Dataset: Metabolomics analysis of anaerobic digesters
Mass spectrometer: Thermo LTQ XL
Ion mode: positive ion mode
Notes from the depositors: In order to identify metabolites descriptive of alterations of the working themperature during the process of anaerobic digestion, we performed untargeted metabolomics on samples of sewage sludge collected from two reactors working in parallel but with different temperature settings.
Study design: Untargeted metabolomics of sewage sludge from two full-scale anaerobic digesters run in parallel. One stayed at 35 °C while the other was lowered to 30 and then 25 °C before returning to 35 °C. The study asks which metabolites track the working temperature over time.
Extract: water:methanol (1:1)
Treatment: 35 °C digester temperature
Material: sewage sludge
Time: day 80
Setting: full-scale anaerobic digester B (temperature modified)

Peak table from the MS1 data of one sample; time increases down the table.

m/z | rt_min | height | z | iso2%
64.015 | 0.09 | 3.9e5 | - | -
64.015 | 0.13 | 4.3e5 | - | -
59.060 | 0.13 | 3.8e5 | - | -
326.068 | 0.13 | 1.3e4 | - | -
286.107 | 0.14 | 1.6e4 | - | -
60.044 | 0.17 | 3.9e5 | - | -
286.120 | 0.17 | 1.5e4 | - | -
82.052 | 0.17 | 8.2e3 | - | -
79.988 | 0.19 | 1.1e4 | - | -
152.959 | 0.20 | 1.2e4 | - | -
268.096 | 0.22 | 1.4e4 | - | -
59.060 | 0.25 | 4.1e5 | - | -
112.895 | 0.27 | 2.0e4 | - | -
286.108 | 0.27 | 1.1e4 | - | -
111.066 | 0.28 | 2.3e4 | - | -
104.992 | 0.28 | 1.5e4 | - | -
96.921 | 0.28 | 1.0e4 | - | -
88.075 | 0.30 | 3.1e5 | - | -
112.896 | 0.30 | 1.2e4 | - | -
59.060 | 0.31 | 3.7e5 | - | -
164.110 | 0.31 | 2.2e5 | - | -
60.044 | 0.33 | 4.2e5 | - | -
146.980 | 0.33 | 4.2e4 | - | -
59.060 | 0.34 | 3.4e5 | - | -
83.060 | 0.34 | 2.3e4 | - | -
118.086 | 0.34 | 1.2e4 | - | -
133.027 | 0.34 | 1.1e4 | - | -
268.097 | 0.36 | 1.3e4 | - | -
336.310 | 0.39 | 1.7e4 | - | -
365.154 | 0.39 | 1.2e4 | - | -
270.099 | 0.39 | 9.9e3 | - | -
358.241 | 0.41 | 1.5e5 | 1 | 3
269.106 | 0.41 | 1.9e4 | - | -
59.060 | 0.42 | 2.3e5 | - | -
316.194 | 0.42 | 1.1e5 | 1 | -
342.209 | 0.44 | 8.7e3 | - | -
60.044 | 0.45 | 3.8e5 | - | -
351.139 | 0.45 | 1.6e4 | - | -
64.015 | 0.47 | 3.3e5 | - | -
59.060 | 0.47 | 2.3e5 | - | -
468.388 | 0.49 | 1.8e4 | - | -
262.929 | 0.49 | 1.6e4 | - | -
268.103 | 0.50 | 2.1e5 | - | -
260.933 | 0.50 | 9.0e4 | - | -
277.960 | 0.50 | 2.5e4 | - | -
324.257 | 0.50 | 1.7e4 | - | -
114.091 | 0.50 | 1.1e4 | - | -
64.015 | 0.52 | 3.7e5 | - | -
294.209 | 0.52 | 1.2e4 | - | -
310.241 | 0.53 | 2.4e4 | - | -
59.060 | 0.55 | 2.7e5 | - | -
88.075 | 0.55 | 2.0e5 | - | -
427.378 | 0.55 | 2.9e4 | - | -
512.415 | 0.55 | 2.4e4 | - | -
429.372 | 0.55 | 8.0e3 | - | -
64.015 | 0.56 | 4.6e5 | - | -
60.044 | 0.56 | 3.5e5 | - | -
296.225 | 0.56 | 1.9e4 | - | -
180.976 | 0.56 | 1.2e4 | - | -
270.279 | 0.58 | 1.8e5 | 1 | -
375.347 | 0.58 | 1.3e4 | - | -
149.022 | 0.58 | 1.1e4 | - | -
414.285 | 0.58 | 9.0e3 | - | -
355.281 | 0.58 | 8.2e3 | - | -
333.300 | 0.59 | 3.0e5 | 1 | -
372.274 | 0.59 | 4.5e4 | - | -
347.315 | 0.59 | 4.1e4 | 1 | -
378.358 | 0.59 | 2.3e4 | - | -
399.250 | 0.59 | 1.8e4 | - | -
267.172 | 0.59 | 1.8e4 | - | -
556.440 | 0.59 | 1.3e4 | - | -
107.070 | 0.59 | 1.3e4 | - | -
393.286 | 0.59 | 1.3e4 | - | -
566.280 | 0.59 | 9.9e3 | - | -
309.279 | 0.59 | 9.9e3 | - | -
568.426 | 0.59 | 8.9e3 | - | -
273.185 | 0.59 | 8.7e3 | - | -
391.341 | 0.61 | 6.7e4 | 1 | -
408.368 | 0.61 | 6.4e4 | 1 | -
394.207 | 0.61 | 6.0e4 | 1 | -
364.342 | 0.61 | 5.3e4 | - | -
422.383 | 0.61 | 4.1e4 | 1 | -
405.357 | 0.61 | 3.8e4 | 1 | -
361.331 | 0.61 | 3.1e4 | 1 | -
377.180 | 0.61 | 2.8e4 | - | -
480.243 | 0.61 | 2.1e4 | - | -
242.143 | 0.61 | 1.9e4 | - | -
322.186 | 0.61 | 1.8e4 | - | -
305.159 | 0.61 | 1.7e4 | - | -
227.128 | 0.61 | 1.2e4 | - | -
336.202 | 0.61 | 1.1e4 | - | -
371.256 | 0.61 | 1.1e4 | - | -
350.326 | 0.62 | 1.3e5 | 1 | -
308.170 | 0.62 | 1.1e5 | 1 | -
466.409 | 0.62 | 8.6e4 | 1 | -
291.143 | 0.62 | 8.2e4 | 1 | -
336.311 | 0.62 | 7.7e4 | 1 | -
480.425 | 0.62 | 6.7e4 | 1 | -
319.284 | 0.62 | 5.2e4 | 1 | -
151.096 | 0.62 | 4.0e4 | - | -
83.060 | 0.62 | 1.7e4 | - | -
275.258 | 0.62 | 1.5e4 | - | -
494.441 | 0.62 | 1.4e4 | - | -
526.518 | 0.62 | 1.3e4 | - | -
395.356 | 0.62 | 1.2e4 | - | -
311.240 | 0.62 | 1.1e4 | - | -
205.107 | 0.62 | 1.0e4 | - | -
540.534 | 0.62 | 1.0e4 | - | -
552.482 | 0.62 | 1.0e4 | - | -
275.175 | 0.62 | 9.3e3 | - | -
299.240 | 0.62 | 9.2e3 | - | -
415.211 | 0.64 | 2.5e5 | 1 | 4
524.451 | 0.64 | 6.1e4 | 1 | -
538.467 | 0.64 | 4.5e4 | 1 | -
308.279 | 0.64 | 1.8e4 | - | -
249.206 | 0.64 | 1.6e4 | - | -
297.224 | 0.64 | 1.1e4 | - | -
291.252 | 0.64 | 1.1e4 | - | -
285.224 | 0.64 | 8.4e3 | - | -
432.238 | 0.65 | 3.3e5 | 1 | 3
357.311 | 0.65 | 1.0e5 | 1 | -
287.116 | 0.65 | 5.7e4 | - | -
377.326 | 0.65 | 4.0e4 | - | -
596.508 | 0.65 | 3.9e4 | 1 | -
473.264 | 0.65 | 2.5e4 | - | -
293.105 | 0.65 | 2.3e4 | - | -
228.232 | 0.65 | 2.3e4 | - | -
233.175 | 0.65 | 2.0e4 | - | -
111.066 | 0.65 | 1.7e4 | - | -
453.166 | 0.65 | 1.7e4 | - | -
216.159 | 0.65 | 1.3e4 | - | -
325.256 | 0.65 | 8.3e3 | - | -
394.352 | 0.67 | 5.1e4 | - | -
445.233 | 0.67 | 4.2e4 | 1 | -
654.551 | 0.67 | 3.7e4 | 1 | -
640.535 | 0.67 | 2.4e4 | - | -
712.594 | 0.67 | 2.2e4 | 1 | -
474.248 | 0.67 | 1.9e4 | - | -
235.154 | 0.67 | 1.7e4 | - | -
276.180 | 0.67 | 1.6e4 | - | -
281.193 | 0.67 | 1.6e4 | - | -
334.222 | 0.67 | 1.6e4 | - | -
368.264 | 0.67 | 1.5e4 | - | -
293.196 | 0.67 | 1.4e4 | - | -
584.560 | 0.67 | 1.3e4 | - | -
209.153 | 0.67 | 1.1e4 | - | -
283.209 | 0.67 | 1.0e4 | - | -
323.240 | 0.67 | 9.7e3 | - | -
354.249 | 0.67 | 9.3e3 | - | -
305.268 | 0.67 | 8.6e3 | - | -
143.106 | 0.67 | 8.6e3 | - | -
380.337 | 0.68 | 6.2e4 | 1 | -
510.435 | 0.68 | 5.4e4 | 1 | -
582.493 | 0.68 | 3.3e4 | 1 | -
425.135 | 0.68 | 3.2e4 | 1 | -
363.310 | 0.68 | 2.8e4 | - | -
111.066 | 0.68 | 1.7e4 | - | -
409.290 | 0.68 | 1.6e4 | - | -
351.249 | 0.68 | 1.5e4 | - | -
770.636 | 0.68 | 1.5e4 | - | -
228.961 | 0.68 | 1.3e4 | - | -
698.578 | 0.68 | 1.2e4 | - | -
104.992 | 0.68 | 1.2e4 | - | -
245.988 | 0.68 | 1.0e4 | - | -
281.102 | 0.68 | 9.8e3 | - | -
369.169 | 0.68 | 9.7e3 | - | -
105.070 | 0.68 | 8.6e3 | - | -
307.208 | 0.68 | 8.0e3 | - | -
228.196 | 0.70 | 6.5e4 | 1 | -
237.102 | 0.70 | 3.0e4 | - | -
424.327 | 0.70 | 2.8e4 | - | -
626.519 | 0.70 | 2.3e4 | - | -
276.195 | 0.70 | 1.4e4 | - | -
124.086 | 0.70 | 1.4e4 | - | -
221.175 | 0.70 | 1.3e4 | - | -
269.193 | 0.70 | 1.3e4 | - | -
684.563 | 0.70 | 1.2e4 | - | -
133.027 | 0.70 | 1.2e4 | - | -
302.269 | 0.70 | 1.1e4 | - | -
335.279 | 0.70 | 1.1e4 | - | -
321.225 | 0.70 | 9.0e3 | - | -
243.177 | 0.70 | 8.2e3 | - | -
322.222 | 0.70 | 8.1e3 | - | -
243.170 | 0.71 | 4.1e4 | - | -
452.394 | 0.71 | 3.6e4 | - | -
482.368 | 0.71 | 3.1e4 | 1 | -
287.057 | 0.71 | 1.4e4 | - | -
264.180 | 0.71 | 1.0e4 | - | -
272.258 | 0.73 | 1.7e5 | - | -
438.379 | 0.73 | 7.2e4 | 1 | -
207.159 | 0.73 | 6.9e4 | - | -
244.227 | 0.73 | 6.1e4 | - | -
568.477 | 0.73 | 3.2e4 | 1 | -
224.185 | 0.73 | 2.5e4 | - | -
105.042 | 0.73 | 1.6e4 | - | -
377.327 | 0.73 | 1.3e4 | - | -
380.264 | 0.73 | 1.0e4 | - | -
267.177 | 0.73 | 9.4e3 | - | -
287.125 | 0.73 | 8.8e3 | - | -
424.363 | 0.74 | 9.5e4 | 1 | -
231.159 | 0.74 | 5.8e4 | - | -
249.170 | 0.74 | 3.8e4 | - | -
714.538 | 0.74 | 3.0e4 | - | -
115.075 | 0.74 | 2.9e4 | - | -
772.578 | 0.74 | 2.6e4 | 1 | -
191.128 | 0.74 | 2.5e4 | - | -
202.043 | 0.74 | 2.3e4 | - | -
208.154 | 0.74 | 1.8e4 | - | -
266.196 | 0.74 | 1.7e4 | - | -
271.151 | 0.74 | 1.5e4 | - | -
345.167 | 0.74 | 1.2e4 | - | -
371.298 | 0.74 | 1.0e4 | - | -
253.162 | 0.74 | 9.4e3 | - | -
627.522 | 0.74 | 8.5e3 | - | -
382.280 | 0.76 | 8.6e4 | - | -
324.238 | 0.76 | 7.2e4 | 1 | -
498.363 | 0.76 | 4.9e4 | - | -
286.237 | 0.76 | 3.1e4 | - | -
612.504 | 0.76 | 2.8e4 | - | -
396.332 | 0.76 | 2.2e4 | - | -
159.043 | 0.76 | 2.2e4 | - | -
490.352 | 0.76 | 2.1e4 | - | -
429.296 | 0.76 | 9.7e3 | - | -
403.209 | 0.76 | 8.1e3 | - | -
64.015 | 0.77 | 3.7e5 | - | -
144.982 | 0.77 | 3.0e5 | 1 | 26
88.075 | 0.77 | 2.0e5 | - | -
288.253 | 0.77 | 1.5e5 | - | -
569.431 | 0.77 | 7.1e4 | - | -
598.452 | 0.77 | 6.5e4 | 1 | -
540.410 | 0.77 | 6.5e4 | 2 | -
511.389 | 0.77 | 5.7e4 | 2 | -
440.322 | 0.77 | 5.4e4 | - | -
656.494 | 0.77 | 4.9e4 | 1 | -
496.420 | 0.77 | 3.3e4 | - | -
142.016 | 0.77 | 2.4e4 | - | -
503.377 | 0.77 | 2.2e4 | - | -
227.164 | 0.77 | 9.5e3 | - | -
482.405 | 0.79 | 8.8e4 | 1 | -
468.389 | 0.79 | 7.4e4 | - | -
273.167 | 0.79 | 6.4e4 | - | -
81.988 | 0.79 | 2.9e4 | - | -
309.227 | 0.80 | 2.9e5 | - | -
193.143 | 0.80 | 2.3e5 | - | -
549.416 | 0.80 | 2.2e5 | - | -
442.337 | 0.80 | 2.1e5 | - | -
500.379 | 0.80 | 1.9e5 | - | -
520.395 | 0.80 | 1.8e5 | - | -
607.457 | 0.80 | 1.7e5 | 2 | -
578.436 | 0.80 | 1.5e5 | - | -
384.295 | 0.80 | 1.5e5 | - | -
558.421 | 0.80 | 1.4e5 | - | -
616.463 | 0.80 | 1.3e5 | - | -
491.373 | 0.80 | 1.2e5 | - | -
512.415 | 0.80 | 9.8e4 | - | -
694.522 | 0.80 | 8.5e4 | - | -
732.548 | 0.80 | 6.9e4 | 1 | -
546.400 | 0.80 | 5.5e4 | - | -
590.425 | 0.80 | 4.9e4 | - | -
526.429 | 0.80 | 4.8e4 | - | -
540.446 | 0.80 | 2.3e4 | - | -
268.097 | 0.80 | 1.9e4 | - | -
324.070 | 0.82 | 9.2e4 | - | -
287.117 | 0.82 | 6.4e4 | - | -
458.332 | 0.82 | 5.7e4 | - | -
295.211 | 0.82 | 5.5e4 | - | -
400.291 | 0.82 | 4.4e4 | - | -
556.441 | 0.82 | 4.4e4 | - | -
516.374 | 0.82 | 4.3e4 | - | -
731.538 | 0.82 | 4.2e4 | - | -
470.351 | 0.82 | 3.7e4 | - | -
673.496 | 0.82 | 3.4e4 | - | -
289.162 | 0.82 | 3.1e4 | - | -
342.248 | 0.82 | 2.8e4 | - | -
789.581 | 0.82 | 2.8e4 | - | -
542.390 | 0.82 | 2.1e4 | - | -
630.443 | 0.82 | 1.3e4 | - | -
556.404 | 0.83 | 1.0e5 | 2 | -
585.425 | 0.83 | 7.8e4 | 2 | -
527.384 | 0.83 | 7.2e4 | 2 | -
614.446 | 0.83 | 7.1e4 | 2 | -
643.468 | 0.83 | 6.5e4 | - | -
672.490 | 0.83 | 4.2e4 | - | -
316.284 | 0.83 | 3.9e4 | - | -
114.091 | 0.83 | 3.8e4 | - | -
702.011 | 0.83 | 3.1e4 | - | -
514.377 | 0.83 | 2.9e4 | - | -
659.480 | 0.83 | 2.8e4 | - | -
689.493 | 0.83 | 2.7e4 | - | -
529.382 | 0.83 | 2.4e4 | - | -
331.209 | 0.83 | 2.3e4 | - | -
378.321 | 0.83 | 2.1e4 | - | -
244.191 | 0.83 | 1.9e4 | - | -
66.149 | 0.83 | 1.9e4 | - | -
60.044 | 0.85 | 3.5e5 | - | -
300.289 | 0.85 | 1.8e5 | - | -
286.273 | 0.85 | 1.0e5 | - | -
498.866 | 0.85 | 2.2e4 | - | -
140.001 | 0.85 | 1.7e4 | - | -
258.242 | 0.86 | 3.4e5 | 1 | -
406.202 | 0.86 | 1.5e5 | 1 | -
624.442 | 0.86 | 2.7e4 | - | -
81.044 | 0.86 | 1.7e4 | - | -
279.158 | 0.86 | 1.6e4 | - | -
532.369 | 0.86 | 1.0e4 | - | -
326.378 | 0.88 | 3.7e4 | 1 | -
274.274 | 0.88 | 2.6e4 | - | -
304.299 | 0.89 | 2.1e5 | 1 | -
242.284 | 0.89 | 1.9e5 | 1 | -
123.091 | 0.89 | 1.1e5 | - | -
101.071 | 0.89 | 6.4e4 | - | -
270.315 | 0.89 | 2.6e4 | - | -
358.367 | 0.89 | 2.0e4 | - | -
332.331 | 0.89 | 1.9e4 | - | -
165.109 | 0.91 | 1.7e4 | - | -
324.238 | 0.92 | 1.3e4 | - | -
227.175 | 0.94 | 1.8e4 | - | -
408.368 | 0.94 | 1.3e4 | - | -
334.295 | 0.95 | 7.9e3 | - | -
330.336 | 0.98 | 2.6e4 | - | -
333.300 | 1.00 | 9.1e3 | - | -
286.118 | 1.01 | 1.1e4 | - | -
389.251 | 1.01 | 9.9e3 | - | -
223.154 | 1.01 | 9.2e3 | - | -
438.378 | 1.04 | 1.7e4 | - | -
404.206 | 1.04 | 1.3e4 | - | -
394.352 | 1.04 | 1.3e4 | - | -
118.086 | 1.04 | 1.2e4 | - | -
237.169 | 1.06 | 1.1e4 | - | -
234.040 | 1.06 | 9.4e3 | - | -
329.193 | 1.06 | 8.6e3 | - | -
424.363 | 1.09 | 1.2e4 | - | -
196.067 | 1.09 | 1.0e4 | - | -
452.394 | 1.09 | 1.0e4 | - | -
512.415 | 1.09 | 9.2e3 | - | -
496.420 | 1.09 | 9.0e3 | - | -
127.050 | 1.09 | 8.9e3 | - | -
710.069 | 1.09 | 8.2e3 | - | -
194.070 | 1.10 | 8.9e3 | - | -
520.394 | 1.12 | 1.0e4 | - | -
114.091 | 1.13 | 1.8e4 | - | -
88.063 | 1.13 | 1.6e4 | - | -
122.096 | 1.13 | 1.3e4 | - | -
173.078 | 1.13 | 1.0e4 | - | -
141.066 | 1.13 | 9.3e3 | - | -
716.060 | 1.15 | 9.7e3 | - | -
195.125 | 1.15 | 9.5e3 | - | -
468.389 | 1.16 | 1.0e4 | - | -
59.060 | 1.19 | 4.4e5 | - | -
181.037 | 1.19 | 3.1e4 | - | -
547.402 | 1.19 | 9.5e3 | - | -
177.043 | 1.21 | 1.6e5 | - | -
179.040 | 1.21 | 1.4e5 | - | -
74.096 | 1.21 | 5.3e4 | - | -
59.060 | 1.22 | 4.3e5 | - | -
713.067 | 1.22 | 2.0e5 | - | -
711.070 | 1.22 | 1.7e5 | - | -
151.096 | 1.22 | 1.1e5 | - | -
285.047 | 1.22 | 6.1e4 | - | -
89.059 | 1.22 | 3.1e4 | - | -
459.350 | 1.22 | 1.3e4 | - | -
217.104 | 1.24 | 4.8e4 | - | -
283.050 | 1.24 | 3.7e4 | - | -
215.175 | 1.24 | 9.1e3 | - | -
273.262 | 1.24 | 8.3e3 | - | -
88.075 | 1.25 | 6.2e4 | - | -
719.058 | 1.25 | 4.3e4 | - | -
342.044 | 1.25 | 2.2e4 | - | -
88.063 | 1.25 | 1.5e4 | - | -
715.064 | 1.27 | 1.6e5 | - | -
101.071 | 1.27 | 2.0e4 | - | -
721.055 | 1.27 | 1.7e4 | - | -
114.091 | 1.27 | 1.4e4 | - | -
283.035 | 1.27 | 1.2e4 | - | -
709.073 | 1.28 | 9.0e4 | - | -
287.044 | 1.28 | 3.9e4 | - | -
336.053 | 1.28 | 3.5e4 | - | -
232.043 | 1.28 | 2.0e4 | - | -
714.063 | 1.28 | 1.6e4 | - | -
289.041 | 1.28 | 1.4e4 | - | -
166.107 | 1.28 | 1.2e4 | - | -
165.113 | 1.28 | 8.8e3 | - | -
168.123 | 1.30 | 5.1e4 | - | -
400.290 | 1.30 | 9.1e3 | - | -
285.032 | 1.30 | 9.0e3 | - | -
79.989 | 1.33 | 2.1e5 | - | -
177.043 | 1.35 | 1.5e5 | - | -
101.071 | 1.35 | 1.6e4 | - | -
712.067 | 1.35 | 1.2e4 | - | -
60.044 | 1.36 | 2.3e5 | - | -
196.126 | 1.38 | 2.8e4 | - | -
267.180 | 1.39 | 8.8e3 | - | -
230.046 | 1.41 | 1.6e4 | - | -
526.430 | 1.41 | 9.3e3 | - | -
285.032 | 1.41 | 8.8e3 | - | -
245.076 | 1.41 | 8.1e3 | - | -
83.060 | 1.42 | 5.4e4 | - | -
79.989 | 1.44 | 2.5e5 | - | -
60.044 | 1.44 | 2.4e5 | - | -
89.059 | 1.44 | 4.2e4 | - | -
